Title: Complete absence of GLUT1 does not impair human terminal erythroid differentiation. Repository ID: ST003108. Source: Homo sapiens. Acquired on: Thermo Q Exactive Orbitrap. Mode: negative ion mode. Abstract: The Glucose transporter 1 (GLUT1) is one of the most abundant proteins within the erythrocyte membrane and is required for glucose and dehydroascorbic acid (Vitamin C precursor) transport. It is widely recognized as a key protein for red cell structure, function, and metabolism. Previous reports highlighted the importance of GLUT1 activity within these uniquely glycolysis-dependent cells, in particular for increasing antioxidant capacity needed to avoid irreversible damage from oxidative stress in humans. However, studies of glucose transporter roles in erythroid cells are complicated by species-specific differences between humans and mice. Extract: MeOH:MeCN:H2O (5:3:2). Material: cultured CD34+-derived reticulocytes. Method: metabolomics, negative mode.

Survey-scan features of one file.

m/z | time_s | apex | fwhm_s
796.548 | 121 | 8.9e3 | 7
839.601 | 121 | 8.0e3 | 8
245.121 | 121 | 6.2e4 | 2
818.591 | 121 | 2.6e4 | 8
852.577 | 121 | 2.5e4 | 6
787.535 | 121 | 2.3e4 | 5
405.268 | 121 | 2.3e4 | 15
376.226 | 121 | 2.0e4 | 3
843.551 | 121 | 1.9e4 | 8
832.607 | 121 | 1.9e4 | 8
778.564 | 121 | 1.8e4 | 7
860.544 | 121 | 1.4e4 | 3
850.560 | 121 | 1.1e4 | 7
714.507 | 121 | 1.1e4 | 6
800.544 | 121 | 1.1e4 | 9
794.543 | 121 | 9.9e3 | 7
343.231 | 121 | 9.1e3 | 4
761.581 | 121 | 5.4e4 | 9
177.091 | 121 | 5.1e4 | 2
828.573 | 121 | 4.6e4 | 7
297.170 | 121 | 4.6e4 | 2
689.427 | 121 | 4.6e4 | 1
191.107 | 121 | 3.4e4 | 4
479.205 | 121 | 3.2e4 | 1
854.591 | 121 | 3.2e4 | 9
749.573 | 121 | 3.0e4 | 9
796.513 | 121 | 3.0e4 | 3
775.597 | 121 | 2.7e4 | 8
477.247 | 121 | 2.5e4 | 1
833.516 | 121 | 2.4e4 | 3
788.546 | 121 | 2.4e4 | 8
485.276 | 121 | 2.3e4 | 1
816.576 | 121 | 2.3e4 | 8
467.232 | 121 | 2.3e4 | 7
784.513 | 121 | 2.1e4 | 4
830.497 | 121 | 2.1e4 | 6
135.063 | 121 | 1.8e4 | 1
383.175 | 121 | 1.5e4 | 10
378.294 | 121 | 1.5e4 | 4
744.554 | 121 | 1.4e4 | 5
819.553 | 121 | 1.3e4 | 9
822.569 | 121 | 1.2e4 | 5
235.133 | 121 | 1.2e4 | 4
783.501 | 121 | 7.5e3 | 3
209.118 | 121 | 7.2e3 | 3
816.612 | 121 | 7.2e3 | 5
463.231 | 122 | 6.5e4 | 2
135.066 | 122 | 6.4e4 | 1
441.250 | 122 | 3.7e4 | 2
132.899 | 122 | 3.7e4 | 4
87.043 | 122 | 2.6e4 | 2
87.044 | 122 | 2.1e4 | 1
760.513 | 122 | 1.8e4 | 6
864.575 | 122 | 1.7e4 | 3
687.546 | 122 | 1.4e4 | 7
825.548 | 122 | 1.4e4 | 5
237.149 | 122 | 1.3e4 | 6
866.590 | 122 | 1.1e4 | 7
806.498 | 122 | 1.0e4 | 6
373.045 | 122 | 9.1e3 | 2
419.284 | 122 | 6.6e3 | 6
861.555 | 122 | 6.5e4 | 2
169.122 | 122 | 5.7e4 | 3
505.336 | 122 | 3.5e4 | 1
910.454 | 122 | 3.3e4 | 4
357.123 | 122 | 2.8e4 | 7
455.268 | 122 | 2.2e4 | 8
137.890 | 122 | 2.2e4 | 10
429.180 | 122 | 1.8e4 | 6
135.970 | 122 | 1.6e4 | 11
169.065 | 122 | 1.5e4 | 5
295.086 | 122 | 1.2e4 | 2
507.190 | 122 | 1.2e4 | 2
417.267 | 122 | 1.2e4 | 6
253.217 | 122 | 1.0e4 | 6
187.097 | 122 | 8.1e3 | 2
390.276 | 122 | 6.7e3 | 3
287.186 | 122 | 1.7e4 | 2
167.107 | 122 | 1.5e4 | 4
782.497 | 122 | 1.5e4 | 6
409.260 | 122 | 1.3e4 | 2
733.550 | 122 | 1.2e4 | 6
225.007 | 122 | 9.1e3 | 2
779.570 | 122 | 8.3e3 | 6
101.059 | 122 | 6.0e3 | 2
493.336 | 123 | 7.4e4 | 1
243.196 | 123 | 3.3e4 | 3
258.052 | 123 | 3.3e4 | 2
408.268 | 123 | 2.8e4 | 6
752.555 | 123 | 2.1e4 | 9
403.252 | 123 | 2.0e4 | 11
367.160 | 123 | 1.7e4 | 9
377.273 | 123 | 1.7e4 | 5
166.993 | 123 | 1.5e4 | 3
235.170 | 123 | 1.2e4 | 2
641.573 | 123 | 8.8e3 | 3
426.187 | 123 | 7.9e3 | 2
221.121 | 123 | 5.6e3 | 2
272.093 | 123 | 4.1e4 | 2
407.245 | 123 | 2.3e4 | 1
219.102 | 123 | 2.0e4 | 2
702.597 | 123 | 1.2e4 | 4
205.123 | 123 | 8.2e3 | 3
311.223 | 124 | 6.1e4 | 4
267.114 | 124 | 4.1e4 | 2
339.236 | 124 | 1.5e4 | 6
417.340 | 124 | 1.0e4 | 2
241.181 | 124 | 7.5e4 | 5
283.264 | 124 | 5.3e4 | 8
411.169 | 124 | 5.3e4 | 5
167.143 | 124 | 5.2e4 | 2
389.077 | 124 | 4.0e4 | 2
391.316 | 124 | 3.7e4 | 3
391.306 | 124 | 3.2e4 | 3
298.046 | 124 | 3.0e4 | 2
391.288 | 124 | 2.0e4 | 7
403.325 | 124 | 1.9e4 | 4
190.099 | 124 | 1.8e4 | 2
154.062 | 124 | 3.8e4 | 1
776.559 | 125 | 7.3e4 | 2
748.528 | 125 | 6.9e4 | 2
175.112 | 125 | 6.6e4 | 2
297.153 | 125 | 6.5e4 | 3
643.352 | 125 | 6.1e4 | 2
367.261 | 125 | 5.6e4 | 3
194.905 | 125 | 5.0e4 | 2
216.853 | 125 | 4.9e4 | 2
767.542 | 125 | 4.7e4 | 3
778.574 | 125 | 4.3e4 | 4
180.032 | 125 | 3.8e4 | 3
699.477 | 125 | 3.6e4 | 3
824.544 | 125 | 3.6e4 | 2
742.538 | 125 | 3.4e4 | 3
792.555 | 125 | 3.4e4 | 2
786.529 | 125 | 6.9e4 | 2
839.563 | 125 | 6.8e4 | 3
69.170 | 125 | 3.5e4 | 2
774.545 | 125 | 3.5e4 | 3
793.503 | 126 | 6.5e4 | 1
919.759 | 126 | 4.6e4 | 2
366.267 | 126 | 3.7e4 | 1
169.122 | 126 | 2.4e4 | 1
315.136 | 126 | 2.9e4 | 1
150.888 | 126 | 2.0e4 | 1
257.212 | 126 | 1.9e4 | 6
223.133 | 126 | 1.3e4 | 2
345.168 | 127 | 5.2e4 | 2
181.159 | 127 | 4.6e4 | 2
190.099 | 127 | 3.4e4 | 2
259.134 | 127 | 3.3e4 | 1
591.266 | 127 | 2.0e4 | 2
144.110 | 127 | 1.9e4 | 2
371.138 | 127 | 1.2e4 | 3
93.000 | 127 | 7.1e4 | 2
323.186 | 127 | 4.6e4 | 1
301.123 | 127 | 4.3e4 | 1
301.040 | 127 | 3.3e4 | 1
75.989 | 127 | 2.5e4 | 1
73.577 | 127 | 1.8e4 | 2
68.994 | 127 | 8.2e3 | 6
359.084 | 127 | 7.6e4 | 2
451.270 | 127 | 2.8e4 | 2
76.986 | 127 | 2.2e4 | 1
403.307 | 127 | 1.2e4 | 2
315.254 | 127 | 1.0e4 | 3
257.176 | 128 | 6.3e4 | 2
232.183 | 128 | 4.0e4 | 2
413.210 | 128 | 2.8e4 | 2
220.146 | 128 | 2.1e4 | 3
524.278 | 128 | 1.4e4 | 2
219.175 | 128 | 6.1e4 | 1
747.566 | 128 | 6.0e4 | 10
353.199 | 128 | 5.8e4 | 17
819.519 | 128 | 4.7e4 | 3
279.160 | 128 | 4.6e4 | 2
869.532 | 128 | 4.6e4 | 4
826.560 | 128 | 4.4e4 | 3
183.138 | 128 | 4.4e4 | 5
357.246 | 128 | 2.9e4 | 6
749.532 | 128 | 2.2e4 | 3
405.267 | 128 | 2.0e4 | 7
195.138 | 128 | 2.0e4 | 5
764.556 | 128 | 1.8e4 | 11
383.174 | 128 | 1.5e4 | 4
417.268 | 128 | 1.4e4 | 13
297.280 | 128 | 1.2e4 | 2
582.378 | 128 | 1.1e4 | 7
419.283 | 128 | 1.1e4 | 4
769.503 | 128 | 9.8e3 | 2
341.251 | 128 | 9.5e3 | 6
237.149 | 128 | 9.0e3 | 2
744.140 | 128 | 8.0e3 | 4
593.392 | 128 | 6.8e3 | 5
845.533 | 129 | 3.8e4 | 3
253.181 | 129 | 3.0e4 | 3
568.361 | 129 | 1.4e4 | 4
315.197 | 129 | 1.3e4 | 4
527.253 | 129 | 1.2e4 | 5
226.024 | 129 | 1.1e4 | 4
389.182 | 129 | 7.4e4 | 2
365.138 | 129 | 7.3e4 | 2
241.039 | 129 | 6.7e4 | 3
477.343 | 129 | 5.0e4 | 2
224.031 | 129 | 3.3e4 | 4
445.085 | 129 | 2.4e4 | 3
295.137 | 129 | 2.3e4 | 1
225.007 | 129 | 1.9e4 | 3
499.072 | 129 | 1.8e4 | 2
225.031 | 129 | 1.3e4 | 4
123.901 | 129 | 1.3e4 | 7
207.138 | 129 | 1.3e4 | 7
372.066 | 129 | 1.2e4 | 2
242.038 | 129 | 9.4e3 | 2
373.063 | 129 | 8.7e3 | 3
623.164 | 129 | 7.2e3 | 4
239.165 | 129 | 5.1e4 | 2
167.019 | 129 | 5.1e4 | 2
313.181 | 129 | 3.2e4 | 2
553.281 | 129 | 3.2e4 | 2
463.095 | 129 | 1.1e4 | 2
341.233 | 129 | 7.1e3 | 3
161.099 | 130 | 1.4e4 | 24
337.202 | 130 | 1.3e4 | 3
327.254 | 130 | 1.1e4 | 5
185.117 | 130 | 9.2e3 | 4
257.154 | 130 | 2.9e4 | 2
319.228 | 130 | 2.6e4 | 5
243.196 | 130 | 2.1e4 | 4
141.054 | 131 | 1.5e4 | 3
327.272 | 131 | 7.5e3 | 3
221.154 | 131 | 6.5e4 | 2
339.236 | 131 | 2.7e4 | 15
795.518 | 131 | 2.0e4 | 5
267.196 | 131 | 2.0e4 | 9
150.888 | 131 | 1.6e4 | 3
144.044 | 131 | 1.3e4 | 36
279.196 | 131 | 9.1e3 | 3
367.160 | 131 | 2.5e4 | 9
413.166 | 131 | 1.2e4 | 14
522.390 | 131 | 1.1e4 | 5
185.081 | 131 | 1.0e4 | 7
452.293 | 131 | 9.6e3 | 5
456.271 | 131 | 8.7e3 | 3
173.081 | 131 | 7.7e3 | 4
491.359 | 131 | 7.6e3 | 4
540.341 | 131 | 7.6e3 | 2
245.103 | 131 | 7.6e3 | 3
319.140 | 132 | 6.4e4 | 2
197.154 | 132 | 6.2e4 | 5
662.355 | 132 | 5.9e4 | 2
333.156 | 132 | 4.9e4 | 2
423.112 | 132 | 3.2e4 | 2
373.045 | 132 | 2.0e4 | 3
377.106 | 132 | 1.7e4 | 3
367.224 | 132 | 1.1e4 | 5
393.228 | 132 | 9.8e3 | 4
173.044 | 132 | 9.3e3 | 5
169.065 | 132 | 8.1e3 | 6
612.331 | 132 | 6.1e3 | 3
343.170 | 132 | 4.7e4 | 3
883.534 | 132 | 4.3e4 | 5
467.232 | 132 | 4.2e4 | 23
381.195 | 132 | 2.3e4 | 12
345.283 | 132 | 2.0e4 | 16
261.149 | 132 | 1.2e4 | 4
221.121 | 132 | 9.0e3 | 6
753.562 | 132 | 8.2e3 | 7
215.092 | 132 | 7.9e3 | 6
344.270 | 132 | 7.7e3 | 5
516.452 | 132 | 7.1e3 | 2
156.990 | 132 | 6.1e3 | 4
821.533 | 133 | 3.5e4 | 4
871.549 | 133 | 3.4e4 | 4
412.171 | 133 | 2.8e4 | 16
507.190 | 133 | 2.6e4 | 4
564.344 | 133 | 2.0e4 | 3
256.199 | 133 | 1.5e4 | 2
537.383 | 133 | 1.3e4 | 3
585.528 | 133 | 1.1e4 | 3
355.249 | 133 | 1.0e4 | 3
472.259 | 133 | 9.8e3 | 6
269.248 | 133 | 9.7e3 | 6
247.170 | 133 | 6.6e4 | 2
291.196 | 133 | 5.5e4 | 2
293.212 | 133 | 4.4e4 | 3
333.243 | 134 | 2.6e4 | 1
515.449 | 134 | 2.3e4 | 3
833.518 | 134 | 2.1e4 | 3
405.122 | 134 | 1.3e4 | 8
93.000 | 134 | 1.1e4 | 4
169.034 | 134 | 5.7e4 | 2
73.010 | 134 | 3.1e4 | 2
211.045 | 134 | 2.9e4 | 2
118.961 | 134 | 2.4e4 | 2
285.207 | 134 | 1.5e4 | 2
821.566 | 134 | 1.5e4 | 4
427.068 | 134 | 1.4e4 | 1
173.117 | 134 | 1.2e4 | 8
771.517 | 134 | 1.0e4 | 6
510.261 | 134 | 6.9e3 | 3
263.165 | 134 | 3.4e4 | 2
281.212 | 134 | 2.2e4 | 6
167.019 | 134 | 2.2e4 | 2
827.564 | 134 | 2.1e4 | 2
361.278 | 134 | 1.9e4 | 16
409.262 | 134 | 1.8e4 | 9
147.029 | 134 | 1.7e4 | 2
133.985 | 134 | 1.5e4 | 1
132.977 | 134 | 1.3e4 | 2
134.992 | 134 | 1.2e4 | 1
237.149 | 134 | 1.1e4 | 8
725.493 | 134 | 7.9e3 | 4
392.308 | 135 | 5.5e4 | 43
313.238 | 135 | 4.3e4 | 3
455.267 | 135 | 3.2e4 | 16
526.293 | 135 | 2.8e4 | 3
379.216 | 135 | 2.5e4 | 2
465.322 | 135 | 2.4e4 | 1
308.197 | 135 | 2.3e4 | 16
847.549 | 135 | 2.1e4 | 5
859.534 | 135 | 2.1e4 | 6
513.237 | 135 | 1.5e4 | 6
325.256 | 135 | 1.5e4 | 7
473.220 | 135 | 1.2e4 | 8
309.138 | 135 | 1.2e4 | 3
806.582 | 135 | 1.1e4 | 8
588.341 | 135 | 1.0e4 | 10
741.523 | 135 | 9.8e3 | 3
722.513 | 135 | 9.7e3 | 2
521.219 | 135 | 9.1e3 | 13
340.239 | 135 | 8.4e3 | 4
90.026 | 135 | 7.5e3 | 6
283.228 | 135 | 4.9e4 | 2
506.348 | 135 | 4.2e4 | 2
274.145 | 135 | 3.9e4 | 2
405.304 | 135 | 3.2e4 | 13
223.170 | 135 | 2.3e4 | 3
873.564 | 135 | 1.5e4 | 9
797.533 | 135 | 1.2e4 | 6
116.034 | 135 | 8.4e3 | 9
279.233 | 135 | 8.3e3 | 9
285.243 | 135 | 1.1e4 | 6
816.533 | 135 | 9.3e3 | 4
343.267 | 136 | 3.3e4 | 21
528.272 | 136 | 2.5e4 | 2
909.550 | 136 | 1.7e4 | 3
860.537 | 136 | 1.5e4 | 3
354.203 | 136 | 1.1e4 | 8
136.897 | 136 | 1.1e4 | 4
561.379 | 136 | 8.8e3 | 3
159.101 | 136 | 7.2e3 | 3
335.150 | 136 | 5.6e4 | 2
671.416 | 136 | 3.1e4 | 3
377.273 | 136 | 2.4e4 | 29
687.411 | 136 | 2.4e4 | 1
367.224 | 136 | 1.7e4 | 1
468.234 | 136 | 1.6e4 | 19
311.259 | 136 | 1.5e4 | 7
723.388 | 136 | 1.3e4 | 2
373.277 | 136 | 1.2e4 | 39
272.231 | 136 | 1.1e4 | 2
429.333 | 136 | 1.0e4 | 4
110.974 | 136 | 4.9e3 | 2
301.181 | 137 | 4.0e4 | 2
459.206 | 137 | 3.0e4 | 2
505.211 | 137 | 2.8e4 | 2
241.039 | 137 | 1.2e4 | 2
219.087 | 137 | 1.2e4 | 10
415.318 | 137 | 1.2e4 | 3
874.569 | 137 | 9.6e3 | 6
573.091 | 137 | 8.8e3 | 2
289.098 | 137 | 8.3e3 | 3
855.593 | 137 | 7.7e3 | 5
225.031 | 137 | 7.6e3 | 3
137.985 | 137 | 7.4e3 | 3
600.109 | 137 | 7.1e3 | 2
406.307 | 137 | 6.7e3 | 4
381.260 | 137 | 6.6e3 | 2
109.039 | 137 | 5.7e3 | 3
234.149 | 137 | 1.3e4 | 2
227.056 | 137 | 1.1e4 | 2
296.231 | 137 | 8.6e3 | 5
344.270 | 137 | 6.8e3 | 8
707.392 | 138 | 1.7e4 | 2
469.293 | 138 | 1.3e4 | 4
122.031 | 138 | 1.1e4 | 29
85.028 | 138 | 1.0e4 | 7
315.254 | 138 | 1.0e4 | 4
734.411 | 138 | 1.7e4 | 3
342.176 | 138 | 1.3e4 | 18
602.334 | 139 | 4.0e4 | 2
575.314 | 139 | 2.6e4 | 2
249.186 | 139 | 2.2e4 | 2
613.559 | 139 | 1.3e4 | 22
150.888 | 139 | 1.1e4 | 4
525.310 | 139 | 6.9e3 | 2
97.064 | 139 | 5.1e3 | 5
403.288 | 139 | 7.2e4 | 18
264.160 | 139 | 5.4e4 | 2
505.375 | 139 | 3.8e4 | 2
